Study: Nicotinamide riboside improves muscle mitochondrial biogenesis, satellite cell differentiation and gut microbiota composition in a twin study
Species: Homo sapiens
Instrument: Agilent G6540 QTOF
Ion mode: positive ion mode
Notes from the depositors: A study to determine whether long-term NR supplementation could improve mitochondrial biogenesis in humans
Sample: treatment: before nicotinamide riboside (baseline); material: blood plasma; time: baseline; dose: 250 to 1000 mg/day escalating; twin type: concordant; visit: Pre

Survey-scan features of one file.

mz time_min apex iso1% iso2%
413.136 1.31 1.3e3 - -
239.149 1.31 8.6e2 - -
243.207 1.31 6.3e2 - -
1135.669 1.32 2.2e3 - -
989.656 1.32 1.8e3 68 -
1061.655 1.32 1.3e3 55 -
244.191 1.32 1.3e3 - -
262.252 1.32 5.8e2 - -
259.174 1.32 5.6e2 - -
410.346 1.32 5.3e2 - -
347.316 1.32 5.0e2 - -
1086.670 1.32 4.6e2 - -
172.170 1.32 3.8e2 - -
167.093 1.33 2.3e3 - -
582.297 1.33 1.5e3 - -
1037.654 1.33 1.2e3 - -
1137.687 1.33 1.1e3 65 -
591.386 1.33 5.2e2 - -
421.352 1.33 4.2e2 - -
562.325 1.34 1.7e3 - -
292.157 1.34 1.2e3 - -
175.987 1.34 8.8e2 - -
623.289 1.34 5.6e2 - -
562.424 1.34 4.5e2 - -
87.091 1.34 4.0e2 - -
152.022 1.35 5.1e2 - -
172.119 1.36 2.2e3 - -
136.048 1.36 1.6e3 - -
72.044 1.36 5.8e2 - -
114.392 1.36 5.1e2 - -
1100.645 1.36 4.3e2 - -
528.434 1.36 4.3e2 - -
302.196 1.37 1.2e3 - -
1589.052 1.37 1.2e3 83 -
563.331 1.37 6.7e2 - -
672.291 1.38 2.3e3 44 -
1567.066 1.38 1.6e3 91 -
1565.043 1.38 9.6e2 - -
1098.633 1.38 6.1e2 - -
1083.664 1.38 5.8e2 55 -
213.145 1.38 4.4e2 - -
396.355 1.38 3.8e2 - -
504.345 1.39 1.9e3 34 -
396.163 1.39 1.9e3 - -
776.514 1.39 9.0e2 - -
363.309 1.39 7.0e2 - -
1587.036 1.39 6.6e2 79 -
151.062 1.39 6.6e2 - -
219.013 1.39 5.5e2 - -
339.290 1.39 4.3e2 - -
560.311 1.41 2.3e3 27 -
217.015 1.41 1.5e3 - -
330.228 1.41 1.2e3 - -
1085.659 1.41 8.2e2 54 -
271.166 1.41 6.5e2 - -
1585.020 1.41 5.7e2 - -
171.150 1.41 5.6e2 - -
162.126 1.41 4.3e2 - -
187.097 1.41 4.1e2 - -
541.454 1.41 3.9e2 - -
532.340 1.42 1.0e3 - -
285.298 1.42 8.7e2 - -
619.260 1.42 8.5e2 - -
1051.678 1.42 7.1e2 97 -
167.154 1.42 3.8e2 - -
512.415 1.43 2.2e3 - -
987.644 1.43 1.8e3 - -
1559.005 1.43 1.6e3 - -
1104.604 1.43 1.4e3 66 61
1561.013 1.43 1.4e3 62 -
1068.585 1.43 7.5e2 48 -
963.640 1.44 1.1e3 85 -
800.438 1.44 1.0e3 - -
1080.599 1.44 9.9e2 - -
257.114 1.44 9.0e2 - -
578.393 1.44 8.9e2 - -
782.965 1.44 6.5e2 - -
802.442 1.44 5.7e2 - -
778.435 1.45 1.4e3 - -
1031.134 1.45 1.3e3 43 -
1043.139 1.45 8.3e2 - -
1053.624 1.45 7.7e2 102 -
1532.984 1.45 6.9e2 90 -
296.149 1.45 6.0e2 - -
994.818 1.45 5.1e2 - -
104.107 1.46 1.1e3 - -
142.087 1.46 8.2e2 - -
283.238 1.46 7.9e2 - -
222.032 1.46 7.8e2 - -
1253.900 1.46 6.3e2 - -
1279.914 1.46 3.8e2 - -
1018.129 1.47 1.8e3 83 -
313.274 1.47 1.7e3 - -
554.392 1.47 1.6e3 36 -
1508.987 1.47 1.4e3 80 -
1030.129 1.47 8.8e2 - -
318.229 1.47 8.8e2 - -
523.300 1.47 7.0e2 - -
1278.794 1.47 4.5e2 - -
582.428 1.47 4.5e2 - -
809.587 1.47 4.4e2 - -
595.258 1.48 1.5e3 55 -
1044.579 1.48 1.2e3 69 -
770.966 1.48 8.3e2 - -
1484.990 1.48 7.4e2 109 -
599.441 1.48 5.8e2 - -
1266.294 1.48 5.6e2 - -
148.112 1.48 4.1e2 - -
1035.639 1.48 3.8e2 78 -
384.773 1.49 1.2e3 60 -
1011.644 1.49 1.0e3 65 -
381.340 1.49 6.9e2 - -
476.314 1.49 5.1e2 - -
987.639 1.50 2.2e3 71 -
208.134 1.50 1.8e3 - -
506.357 1.50 1.3e3 43 -
574.316 1.50 7.7e2 - -
506.324 1.50 7.6e2 - -
1002.681 1.50 6.4e2 - -
181.132 1.50 4.3e2 - -
975.647 1.51 1.2e3 - -
336.318 1.51 1.1e3 - -
205.064 1.51 8.9e2 - -
243.134 1.51 6.9e2 - -
999.645 1.51 5.9e2 - -
704.577 1.51 5.5e2 - -
195.148 1.51 5.4e2 - -
132.102 1.52 2.0e3 - -
504.305 1.52 1.1e3 - -
480.308 1.52 1.0e3 - -
257.222 1.52 5.7e2 - -
476.309 1.52 5.2e2 - -
631.178 1.52 4.8e2 - -
309.298 1.52 4.7e2 - -
492.307 1.53 2.3e3 - -
143.118 1.53 9.5e2 - -
229.197 1.53 6.4e2 - -
213.194 1.53 5.8e2 - -
127.087 1.53 5.7e2 - -
630.183 1.53 5.0e2 - -
234.223 1.53 4.4e2 - -
154.061 1.54 1.8e3 - -
504.340 1.54 1.5e3 - -
664.457 1.54 1.3e3 - -
159.028 1.54 1.3e3 - -
227.175 1.54 1.1e3 - -
226.159 1.54 1.0e3 - -
181.083 1.54 9.8e2 - -
711.100 1.54 6.6e2 - -
815.007 1.54 5.5e2 - -
709.097 1.54 4.7e2 - -
307.144 1.54 4.4e2 - -
155.117 1.54 4.2e2 - -
480.343 1.55 1.9e3 - -
168.123 1.55 6.5e2 - -
210.160 1.55 5.2e2 - -
707.487 1.56 4.8e2 - -
142.065 1.57 1.8e3 - -
170.060 1.57 1.7e3 - -
269.128 1.57 1.5e3 - -
742.476 1.57 1.2e3 - -
935.610 1.57 1.0e3 94 -
117.058 1.57 8.9e2 - -
985.622 1.57 4.8e2 - -
115.054 1.58 1.5e3 - -
506.265 1.58 1.1e3 36 -
714.447 1.58 9.0e2 - -
266.113 1.58 5.9e2 - -
119.067 1.58 5.4e2 - -
160.076 1.58 5.4e2 - -
659.513 1.58 5.3e2 - -
171.149 1.58 4.5e2 - -
131.162 1.58 4.5e2 - -
481.346 1.58 4.2e2 - -
347.234 1.59 7.8e2 - -
305.198 1.59 7.3e2 - -
299.138 1.59 5.2e2 - -
193.143 1.59 5.2e2 - -
365.344 1.59 5.0e2 - -
309.300 1.59 4.8e2 - -
289.293 1.59 4.0e2 - -
585.267 1.60 8.6e2 - -
285.298 1.60 7.0e2 - -
262.253 1.60 6.0e2 - -
239.152 1.60 4.9e2 - -
391.342 1.61 6.2e2 - -
116.107 1.61 4.5e2 - -
185.164 1.61 4.5e2 - -
466.292 1.62 8.1e2 - -
322.214 1.62 7.7e2 - -
541.449 1.62 6.3e2 - -
213.144 1.62 4.8e2 - -
220.062 1.62 4.3e2 - -
257.150 1.63 2.0e3 - -
540.363 1.63 1.1e3 - -
346.238 1.63 4.6e2 - -
325.201 1.63 4.6e2 - -
226.179 1.64 7.0e2 - -
279.133 1.64 6.7e2 - -
90.935 1.64 5.2e2 - -
585.227 1.64 5.2e2 - -
467.292 1.64 4.4e2 - -
112.050 1.65 2.1e3 - -
292.155 1.65 9.7e2 - -
454.330 1.65 8.6e2 - -
251.156 1.65 5.8e2 - -
688.519 1.65 4.7e2 - -
196.097 1.65 4.3e2 - -
243.206 1.65 3.9e2 - -
59.073 1.66 3.8e2 - -
299.140 1.67 9.0e2 - -
142.097 1.67 5.9e2 - -
702.535 1.68 6.0e2 - -
136.049 1.68 5.9e2 - -
565.567 1.68 5.7e2 - -
234.097 1.68 4.7e2 - -
391.285 1.69 7.5e2 - -
312.155 1.69 6.3e2 - -
378.326 1.70 7.9e2 - -
777.693 1.70 6.9e2 - -
139.050 1.70 5.9e2 - -
484.408 1.70 4.0e2 - -
302.197 1.71 1.3e3 - -
497.423 1.71 7.0e2 - -
486.297 1.71 6.5e2 - -
130.099 1.71 5.6e2 - -
347.316 1.71 5.1e2 - -
245.150 1.72 1.6e3 - -
267.133 1.72 7.9e2 - -
193.143 1.72 6.3e2 - -
312.160 1.72 5.9e2 - -
132.065 1.72 4.1e2 - -
532.439 1.72 4.1e2 - -
243.185 1.73 2.0e3 30 -
548.275 1.73 1.2e3 47 -
409.371 1.73 9.5e2 - -
226.183 1.73 6.2e2 - -
234.221 1.73 4.9e2 - -
272.232 1.73 4.9e2 - -
245.190 1.73 4.9e2 - -
155.119 1.73 4.3e2 - -
354.338 1.73 4.2e2 - -
239.150 1.74 9.3e2 - -
154.072 1.74 7.9e2 - -
301.118 1.74 7.6e2 - -
173.081 1.74 6.8e2 - -
440.279 1.74 6.1e2 - -
410.346 1.74 4.9e2 - -
386.125 1.74 4.0e2 - -
485.357 1.75 6.8e2 - -
710.206 1.75 6.4e2 - -
150.127 1.75 5.3e2 - -
208.170 1.75 4.9e2 - -
564.250 1.75 4.8e2 - -
524.274 1.76 1.3e3 33 -
337.143 1.76 9.4e2 - -
162.127 1.76 5.5e2 - -
584.263 1.76 4.5e2 - -
157.168 1.76 4.4e2 - -
422.347 1.76 4.2e2 - -
212.143 1.77 1.2e3 - -
166.071 1.77 6.5e2 - -
141.102 1.77 4.6e2 - -
300.204 1.77 4.5e2 - -
201.160 1.77 4.4e2 - -
462.260 1.77 4.2e2 - -
265.084 1.78 6.9e2 - -
221.092 1.78 5.8e2 - -
289.292 1.78 4.9e2 - -
483.326 1.79 1.0e3 - -
213.196 1.79 7.0e2 - -
534.313 1.79 5.7e2 51 -
601.470 1.79 5.6e2 - -
708.494 1.79 3.9e2 - -
482.324 1.80 1.6e3 - -
266.114 1.80 1.2e3 - -
336.314 1.80 1.1e3 - -
460.279 1.80 8.9e2 - -
513.419 1.80 6.5e2 - -
229.198 1.80 6.4e2 - -
223.217 1.80 4.9e2 - -
498.400 1.80 4.8e2 - -
457.209 1.80 4.5e2 - -
281.113 1.81 2.2e3 17 -
571.460 1.81 9.4e2 - -
480.308 1.82 1.7e3 - -
257.224 1.82 7.2e2 - -
307.129 1.82 5.6e2 - -
264.127 1.82 5.1e2 - -
408.332 1.83 4.9e2 - -
142.096 1.83 4.1e2 - -
428.386 1.84 6.2e2 - -
359.121 1.84 5.4e2 - -
242.223 1.84 5.4e2 - -
134.117 1.85 1.1e3 - -
358.093 1.85 7.8e2 - -
195.148 1.85 5.1e2 - -
688.520 1.85 5.1e2 - -
385.351 1.85 4.2e2 - -
206.190 1.85 3.9e2 - -
663.454 1.86 2.2e3 - -
145.134 1.86 1.0e3 - -
180.087 1.86 8.4e2 - -
199.130 1.86 7.4e2 - -
416.147 1.86 4.3e2 - -
537.535 1.87 1.1e3 - -
199.126 1.87 7.0e2 - -
127.122 1.87 4.2e2 - -
396.357 1.87 4.2e2 - -
500.274 1.88 1.7e3 30 -
260.071 1.88 1.1e3 - -
285.297 1.88 8.7e2 - -
181.134 1.88 8.1e2 - -
157.134 1.88 7.1e2 - -
128.027 1.88 6.4e2 - -
139.049 1.88 5.7e2 - -
372.273 1.88 5.6e2 - -
672.525 1.88 4.7e2 - -
131.162 1.88 4.7e2 - -
515.411 1.88 4.2e2 - -
181.072 1.89 2.3e3 - -
243.135 1.89 2.3e3 21 -
585.477 1.89 5.9e2 - -
319.283 1.89 4.9e2 - -
182.985 1.89 4.6e2 - -
174.125 1.89 4.4e2 - -
240.197 1.89 4.1e2 - -
125.089 1.89 4.1e2 - -
337.272 1.89 4.0e2 - -
546.355 1.89 3.9e2 - -
265.117 1.90 6.2e2 - -
562.346 1.90 5.3e2 - -
200.090 1.90 5.2e2 - -
675.677 1.90 5.0e2 - -
539.351 1.90 4.5e2 - -
227.209 1.90 4.4e2 - -
339.345 1.91 1.7e3 - -
100.050 1.91 1.1e3 - -
312.157 1.91 8.2e2 - -
143.154 1.91 7.6e2 - -
364.143 1.91 5.9e2 - -
541.451 1.91 5.7e2 - -
454.293 1.92 2.0e3 - -
243.185 1.92 9.3e2 - -
157.072 1.92 8.1e2 - -
352.321 1.92 5.1e2 - -
530.319 1.92 4.4e2 - -
196.146 1.92 4.3e2 - -
111.056 1.92 3.9e2 - -
626.302 1.93 1.9e3 36 -
168.122 1.93 8.7e2 - -
485.358 1.93 8.5e2 - -
476.275 1.93 8.0e2 - -
364.309 1.93 4.7e2 - -
277.200 1.93 4.1e2 - -
244.191 1.94 1.4e3 - -
195.187 1.94 6.1e2 - -
359.125 1.94 5.3e2 - -
299.140 1.96 1.1e3 - -
112.039 1.96 8.9e2 - -
109.075 1.96 7.8e2 - -
551.209 1.96 7.1e2 - -
316.321 1.96 6.6e2 - -
440.378 1.96 6.1e2 - -
313.156 1.97 1.8e3 35 -
192.106 1.97 1.5e3 - -
310.166 1.97 8.4e2 - -
272.229 1.97 5.3e2 - -
256.174 1.97 5.0e2 - -
243.205 1.97 4.9e2 - -
300.144 1.97 4.0e2 - -
384.347 1.98 1.4e3 - -
564.249 1.98 1.3e3 49 33
570.258 1.98 1.2e3 - -
1073.561 1.98 1.0e3 - -
206.118 1.98 9.1e2 - -
538.350 1.98 8.5e2 - -
490.287 1.98 6.1e2 - -
334.139 1.98 6.0e2 - -
199.130 1.98 5.9e2 - -
256.118 1.98 5.8e2 - -
133.084 1.98 4.9e2 - -
340.351 1.98 4.1e2 - -
1051.580 1.99 2.0e3 56 24
546.256 1.99 1.1e3 - -
446.260 1.99 9.6e2 - -
181.171 1.99 5.5e2 - -
169.133 1.99 5.2e2 - -
172.097 1.99 5.0e2 - -
665.461 1.99 3.8e2 - -
235.119 2.00 1.5e3 - -
1049.560 2.00 8.9e2 - -
242.222 2.00 7.9e2 - -
185.164 2.00 5.2e2 - -
422.352 2.00 4.1e2 - -
1027.579 2.01 1.7e3 57 36
410.347 2.01 6.3e2 - -
90.935 2.01 5.7e2 - -
454.371 2.01 4.6e2 - -
174.124 2.02 2.3e3 - -
